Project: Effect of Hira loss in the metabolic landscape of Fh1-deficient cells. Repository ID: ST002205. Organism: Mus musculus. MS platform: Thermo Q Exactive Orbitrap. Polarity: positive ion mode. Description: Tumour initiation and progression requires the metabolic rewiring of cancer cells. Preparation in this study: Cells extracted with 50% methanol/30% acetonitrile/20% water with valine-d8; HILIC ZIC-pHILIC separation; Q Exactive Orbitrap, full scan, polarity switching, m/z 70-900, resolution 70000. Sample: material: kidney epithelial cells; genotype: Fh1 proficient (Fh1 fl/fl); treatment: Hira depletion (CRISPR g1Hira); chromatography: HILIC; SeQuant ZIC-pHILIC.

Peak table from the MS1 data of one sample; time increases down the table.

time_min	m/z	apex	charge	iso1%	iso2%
1.61	198.124	6.7e5	-	-	-
1.61	113.071	5.6e5	-	-	-
1.61	282.278	4.5e5	-	-	-
1.61	281.149	4.3e5	-	-	-
1.61	421.199	4.2e5	-	-	-
1.61	109.059	4.1e5	-	-	-
1.61	125.107	3.8e5	-	-	-
1.61	124.100	3.6e5	-	-	-
1.61	413.265	3.3e5	-	-	-
1.61	521.216	3.0e5	-	-	-
1.63	190.107	2.5e6	-	-	-
1.63	189.123	1.8e6	-	-	-
1.63	311.179	1.6e6	1	26	-
1.63	246.170	1.3e6	-	-	-
1.63	213.123	8.4e5	-	-	-
1.63	385.196	6.7e5	-	-	-
1.63	205.064	5.3e5	-	-	-
1.63	280.121	4.9e5	-	-	-
1.63	524.215	4.9e5	-	-	-
1.63	154.086	4.5e5	-	-	-
1.63	532.719	4.0e5	-	-	-
1.63	326.160	3.6e5	-	-	-
1.63	126.091	3.4e5	-	-	-
1.63	313.158	3.1e5	-	-	-
1.65	210.079	1.6e6	-	-	-
1.65	187.107	1.3e6	-	-	-
1.65	219.133	5.7e5	-	-	-
1.65	168.069	5.1e5	-	-	-
1.65	554.733	4.6e5	-	-	-
1.65	168.113	3.9e5	-	-	-
1.65	117.070	3.9e5	-	-	-
1.65	169.097	3.4e5	-	-	-
1.65	367.335	3.2e5	-	-	-
1.65	299.160	3.2e5	-	-	-
1.65	212.176	2.4e5	-	-	-
1.67	148.042	2.4e6	-	-	-
1.67	160.097	9.6e5	-	-	-
1.67	398.341	5.5e5	-	-	-
1.67	205.037	5.4e5	-	-	-
1.67	125.090	4.2e5	-	-	-
1.67	365.320	3.5e5	-	-	-
1.67	196.097	3.2e5	-	-	-
1.67	212.127	2.9e5	-	-	-
1.67	284.196	2.6e5	-	-	-
1.67	775.602	2.5e5	-	-	-
1.67	72.081	2.4e5	-	-	-
1.69	242.099	2.7e6	1	13	-
1.69	300.289	2.0e6	1	25	-
1.69	213.094	1.9e6	-	-	-
1.69	151.096	1.5e6	-	-	-
1.69	202.107	1.2e6	-	-	-
1.69	271.074	1.1e6	-	-	-
1.69	176.037	9.0e5	-	-	-
1.69	168.123	6.3e5	-	-	-
1.69	142.086	6.1e5	-	-	-
1.69	184.097	5.3e5	-	-	-
1.69	291.101	5.0e5	-	-	-
1.69	87.399	4.1e5	-	-	-
1.69	298.274	3.7e5	-	-	-
1.69	324.091	3.6e5	-	-	-
1.69	221.115	3.5e5	-	-	-
1.69	84.620	3.0e5	-	-	-
1.69	838.627	2.8e5	-	-	-
1.69	193.095	2.5e5	-	-	-
1.69	486.280	2.4e5	-	-	-
1.69	149.117	2.2e5	-	-	-
1.71	274.273	2.7e6	1	19	-
1.71	453.187	1.2e6	-	-	-
1.71	98.984	3.9e5	-	-	-
1.71	315.137	3.0e5	-	-	-
1.71	360.231	2.9e5	-	-	-
1.71	212.069	2.4e5	-	-	-
1.71	730.570	2.3e5	-	-	-
1.72	246.242	9.4e5	-	-	-
1.72	130.123	4.6e5	-	-	-
1.72	409.174	4.5e5	-	-	-
1.72	188.958	2.3e5	-	-	-
1.72	815.631	2.3e5	-	-	-
1.74	212.105	2.7e6	-	-	-
1.74	355.063	2.3e6	1	21	-
1.74	88.076	1.4e6	-	-	-
1.74	215.139	9.5e5	-	-	-
1.74	231.133	7.6e5	-	-	-
1.74	272.106	7.1e5	-	-	-
1.74	275.103	3.8e5	-	-	-
1.74	176.092	3.6e5	-	-	-
1.74	447.691	3.4e5	-	-	-
1.74	156.081	3.1e5	-	-	-
1.74	798.633	3.1e5	-	-	-
1.74	401.194	2.7e5	-	-	-
1.74	253.179	2.5e5	-	-	-
1.74	190.957	2.2e5	-	-	-
1.76	298.096	2.6e6	-	-	-
1.76	194.117	1.9e6	-	-	-
1.76	382.200	1.4e6	1	20	-
1.76	509.184	5.6e5	-	-	-
1.76	161.092	3.2e5	-	-	-
1.76	357.252	2.8e5	-	-	-
1.76	186.076	2.5e5	-	-	-
1.76	405.171	2.3e5	-	-	-
1.78	134.081	9.8e5	-	-	-
1.78	323.174	7.3e5	-	-	-
1.78	157.097	6.1e5	-	-	-
1.78	232.112	2.3e5	-	-	-
1.78	312.158	2.3e5	-	-	-
1.78	152.107	2.2e5	-	-	-
1.80	315.158	2.8e6	1	13	-
1.80	79.021	2.5e6	-	-	-
1.80	86.060	1.4e6	-	-	-
1.80	203.102	1.3e6	-	-	-
1.80	146.081	7.7e5	-	-	-
1.80	120.065	7.3e5	-	-	-
1.80	215.070	5.9e5	-	-	-
1.80	111.092	4.5e5	-	-	-
1.80	100.076	4.4e5	-	-	-
1.80	139.050	4.3e5	-	-	-
1.80	196.064	3.4e5	-	-	-
1.80	90.055	2.9e5	-	-	-
1.80	200.173	2.1e5	-	-	-
1.82	250.051	1.7e6	-	-	-
1.82	102.128	1.0e6	-	-	-
1.82	141.113	6.7e5	-	-	-
1.82	129.066	6.1e5	-	-	-
1.82	88.112	4.7e5	-	-	-
1.82	167.093	4.2e5	-	-	-
1.82	136.087	2.8e5	-	-	-
1.82	129.102	2.7e5	-	-	-
1.82	206.139	2.4e5	-	-	-
1.84	257.153	1.9e6	1	14	-
1.84	118.122	1.6e6	-	-	-
1.84	212.079	7.1e5	-	-	-
1.84	339.620	4.1e5	-	-	-
1.84	191.048	3.6e5	-	-	-
1.84	550.708	3.3e5	-	-	-
1.84	132.065	3.2e5	-	-	-
1.84	261.144	3.2e5	-	-	-
1.84	109.076	3.1e5	-	-	-
1.86	656.251	1.6e6	1	28	20
1.86	129.138	6.2e5	-	-	-
1.86	270.148	5.3e5	-	-	-
1.86	216.066	2.8e5	-	-	-
1.86	302.305	2.4e5	-	-	-
1.88	212.106	2.3e6	-	-	-
1.88	188.175	5.9e5	-	-	-
1.88	171.076	4.0e5	-	-	-
1.88	96.064	2.7e5	-	-	-
1.88	201.087	2.2e5	-	-	-
1.90	126.102	2.9e5	-	-	-
1.92	344.034	4.4e5	-	-	-
1.92	396.216	3.7e5	-	-	-
1.94	511.377	6.6e5	-	-	-
1.94	212.072	2.1e5	-	-	-
1.96	376.059	3.2e5	-	-	-
1.96	130.159	2.5e5	-	-	-
1.98	79.021	2.4e6	-	-	-
1.98	141.066	9.7e5	-	-	-
1.98	114.055	8.9e5	-	-	-
1.98	157.170	7.4e5	-	-	-
1.98	461.138	4.8e5	-	-	-
1.98	219.097	4.1e5	-	-	-
1.98	178.122	3.8e5	-	-	-
1.98	174.992	3.0e5	-	-	-
1.98	115.123	2.6e5	-	-	-
1.98	427.154	2.3e5	-	-	-
2.00	372.065	7.7e5	-	-	-
2.03	332.331	5.8e5	-	-	-
2.03	332.005	3.3e5	-	-	-
2.03	208.133	2.4e5	-	-	-
2.05	212.109	4.9e5	-	-	-
2.07	304.299	4.7e5	1	25	-
2.11	374.062	8.0e5	-	-	-
2.11	276.196	5.1e5	-	-	-
2.11	98.984	4.4e5	-	-	-
2.11	486.280	2.3e5	-	-	-
2.17	79.021	2.2e6	-	-	-
2.17	189.087	2.7e5	-	-	-
2.27	136.112	2.2e6	1	10	-
2.31	228.196	2.2e5	-	-	-
2.35	332.185	4.7e5	-	-	-
2.35	250.988	3.2e5	-	-	-
2.38	214.086	2.5e5	-	-	-
2.38	243.149	2.5e5	-	-	-
2.42	428.275	2.7e6	1	22	4
2.42	432.280	2.2e5	-	-	-
2.44	257.149	2.2e6	-	-	-
2.44	130.086	9.3e5	-	-	-
2.44	370.233	3.6e5	-	-	-
2.44	272.258	3.5e5	-	-	-
2.44	191.093	2.5e5	-	-	-
2.46	215.070	1.2e6	1	16	-
2.46	285.180	9.0e5	-	-	-
2.46	273.167	7.6e5	-	-	-
2.46	336.180	6.2e5	-	-	-
2.46	358.233	3.0e5	-	-	-
2.46	758.220	2.6e5	1	75	54
2.48	86.096	8.7e5	-	-	-
2.48	365.206	7.6e5	1	22	-
2.48	271.165	4.3e5	-	-	-
2.48	286.201	4.2e5	-	-	-
2.48	156.138	3.9e5	-	-	-
